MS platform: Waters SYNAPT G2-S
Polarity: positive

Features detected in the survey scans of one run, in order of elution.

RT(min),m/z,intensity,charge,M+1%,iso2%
0.87,193.932,2.9e2,-,-,-
0.91,191.146,6.1e2,-,-,-
0.91,284.242,3.3e2,-,-,-
0.91,284.299,2.6e2,-,-,-
0.91,104.009,2.6e2,-,-,-
0.91,241.887,2.4e2,-,-,-
0.92,137.989,3.3e2,-,-,-
0.93,122.061,2.8e2,-,-,-
0.94,317.055,2.9e2,-,-,-
0.94,262.863,2.6e2,-,-,-
0.94,141.985,2.6e2,-,-,-
0.95,134.944,2.9e2,-,-,-
0.98,151.924,3.1e2,-,-,-
0.98,179.066,2.3e2,-,-,-
0.98,214.921,3.1e2,-,-,-
0.99,137.965,3.4e2,-,-,-
1.00,193.934,3.0e2,-,-,-
1.00,293.114,2.4e2,-,-,-
1.01,194.119,2.4e2,-,-,-
1.02,281.105,2.7e2,-,-,-
1.02,84.961,3.7e2,-,-,-
1.03,429.250,2.5e2,-,-,-
1.04,317.054,2.5e2,-,-,-
1.04,246.866,4.7e2,-,-,-
1.04,219.939,2.4e2,-,-,-
1.04,171.151,4.2e2,-,-,-
1.05,192.943,2.3e2,-,-,-
1.05,149.025,2.8e2,-,-,-
1.05,139.990,4.4e2,-,-,-
1.05,198.942,3.9e2,-,-,-
1.05,392.821,2.5e2,-,-,-
1.06,191.943,4.7e2,-,-,-
1.06,202.897,2.9e2,-,-,-
1.06,183.115,2.6e2,-,-,-
1.07,100.957,3.8e2,-,-,-
1.07,136.932,3.6e2,-,-,-
1.07,110.010,3.5e2,-,-,-
1.07,161.013,2.5e2,-,-,-
1.07,182.905,5.5e2,-,-,-
1.07,154.909,3.4e2,-,-,-
